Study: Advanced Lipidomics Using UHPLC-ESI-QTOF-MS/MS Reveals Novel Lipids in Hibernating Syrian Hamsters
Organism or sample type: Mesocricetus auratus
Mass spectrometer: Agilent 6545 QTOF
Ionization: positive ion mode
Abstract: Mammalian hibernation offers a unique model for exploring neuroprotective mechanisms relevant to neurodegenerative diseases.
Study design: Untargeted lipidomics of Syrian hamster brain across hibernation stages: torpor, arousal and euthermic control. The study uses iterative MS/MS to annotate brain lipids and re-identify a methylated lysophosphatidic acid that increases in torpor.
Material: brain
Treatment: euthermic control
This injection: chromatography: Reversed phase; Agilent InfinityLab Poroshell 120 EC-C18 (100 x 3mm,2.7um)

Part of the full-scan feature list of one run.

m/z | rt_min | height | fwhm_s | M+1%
662.404 | 3.39 | 1.1e3 | 22 | -
353.266 | 3.40 | 4.8e3 | 5 | -
614.381 | 3.40 | 1.7e3 | 5 | -
888.522 | 3.40 | 1.1e3 | 18 | -
615.486 | 3.40 | 9.2e2 | 85 | -
640.392 | 3.40 | 8.0e2 | 4 | -
328.320 | 3.42 | 3.2e3 | 6 | -
439.382 | 3.42 | 1.8e3 | 152 | -
377.329 | 3.42 | 1.4e3 | 82 | -
178.124 | 3.42 | 1.3e3 | 72 | -
434.374 | 3.42 | 1.2e3 | 4 | -
602.381 | 3.42 | 1.2e3 | 5 | 52
592.362 | 3.42 | 1.2e3 | 5 | -
435.377 | 3.42 | 1.1e3 | 43 | -
310.311 | 3.42 | 1.0e3 | 6 | -
680.458 | 3.42 | 9.8e2 | 5 | -
730.464 | 3.42 | 7.7e2 | 6 | -
548.335 | 3.44 | 6.9e3 | 5 | 33
606.387 | 3.44 | 5.8e3 | 5 | 33
860.526 | 3.44 | 2.8e3 | 7 | -
862.541 | 3.44 | 2.4e3 | 28 | -
620.353 | 3.44 | 1.5e3 | 6 | -
624.352 | 3.44 | 1.3e3 | 6 | -
884.490 | 3.44 | 8.7e2 | 27 | -
792.535 | 3.44 | 8.2e2 | 7 | -
604.360 | 3.45 | 4.8e3 | 5 | 30
700.454 | 3.45 | 4.7e3 | 5 | 41
618.377 | 3.45 | 3.6e3 | 6 | 45
392.327 | 3.45 | 3.3e3 | 8 | 31
286.274 | 3.45 | 2.5e3 | 4 | -
742.464 | 3.45 | 2.3e3 | 5 | 43
628.356 | 3.45 | 2.2e3 | 5 | -
636.387 | 3.45 | 1.8e3 | 8 | 52
716.413 | 3.45 | 1.4e3 | 7 | 54
541.421 | 3.45 | 1.2e3 | 13 | 52
654.397 | 3.45 | 1.2e3 | 5 | -
588.331 | 3.45 | 1.2e3 | 5 | -
532.337 | 3.45 | 1.1e3 | 5 | -
690.396 | 3.45 | 1.0e3 | 6 | -
318.279 | 3.45 | 8.4e2 | 5 | -
493.402 | 3.45 | 7.9e2 | 6 | -
344.315 | 3.47 | 2.3e3 | 6 | -
686.403 | 3.47 | 1.8e3 | 5 | -
490.373 | 3.47 | 1.7e3 | 8 | -
531.400 | 3.47 | 1.7e3 | 7 | -
602.343 | 3.47 | 1.7e3 | 5 | -
888.550 | 3.47 | 1.4e3 | 28 | -
650.400 | 3.47 | 1.3e3 | 10 | -
638.367 | 3.47 | 1.1e3 | 8 | -
836.499 | 3.47 | 8.6e2 | 23 | -
634.407 | 3.47 | 8.2e2 | 15 | -
438.379 | 3.49 | 5.3e3 | 293 | -
552.304 | 3.49 | 3.4e3 | 5 | -
562.349 | 3.49 | 3.3e3 | 6 | 40
620.402 | 3.49 | 2.8e3 | 5 | 33
327.301 | 3.49 | 1.7e3 | 8 | -
495.329 | 3.49 | 1.6e3 | 5 | -
648.423 | 3.49 | 1.5e3 | 7 | 52
367.323 | 3.49 | 1.2e3 | 5 | -
397.343 | 3.49 | 9.9e2 | 7 | -
842.517 | 3.50 | 1.5e3 | 10 | 49
688.419 | 3.50 | 1.2e3 | 7 | -
872.550 | 3.50 | 9.7e2 | 26 | 60
363.310 | 3.50 | 8.8e2 | 152 | -
452.314 | 3.50 | 8.4e2 | 6 | -
339.290 | 3.50 | 7.8e2 | 11 | -
348.311 | 3.54 | 6.6e3 | 5 | 21
156.138 | 3.54 | 4.0e3 | 387 | -
628.397 | 3.54 | 2.8e3 | 5 | 42
749.477 | 3.54 | 2.4e3 | 4 | 49
832.567 | 3.54 | 2.0e3 | 22 | 52
383.328 | 3.54 | 2.0e3 | 9 | -
429.253 | 3.54 | 1.9e3 | 5 | -
700.419 | 3.54 | 1.5e3 | 5 | -
350.326 | 3.54 | 1.2e3 | 129 | -
333.299 | 3.54 | 1.0e3 | 21 | -
610.372 | 3.54 | 8.4e2 | 10 | -
411.314 | 3.54 | 7.5e2 | 21 | -
691.529 | 3.55 | 4.7e3 | 5 | 35
608.290 | 3.55 | 2.6e3 | 4 | -
726.603 | 3.55 | 2.3e3 | 6 | -
435.266 | 3.55 | 2.2e3 | 49 | -
683.543 | 3.55 | 2.1e3 | 6 | 56
540.379 | 3.55 | 2.1e3 | 4 | -
464.314 | 3.55 | 2.0e3 | 6 | -
239.237 | 3.55 | 2.0e3 | 4 | -
714.235 | 3.55 | 1.4e3 | 4 | -
886.539 | 3.55 | 1.2e3 | 49 | -
385.351 | 3.55 | 1.1e3 | 14 | -
548.270 | 3.55 | 8.0e2 | 4 | -
369.240 | 3.57 | 3.6e3 | 7 | 19
572.368 | 3.57 | 1.7e3 | 4 | -
437.302 | 3.57 | 1.6e3 | 4 | -
608.440 | 3.57 | 1.3e3 | 4 | -
541.389 | 3.57 | 1.1e3 | 5 | -
854.535 | 3.57 | 9.4e2 | 9 | -
696.436 | 3.57 | 8.3e2 | 24 | -
336.311 | 3.57 | 8.3e2 | 134 | -
644.392 | 3.59 | 1.9e3 | 7 | 45
726.470 | 3.59 | 1.5e3 | 4 | -
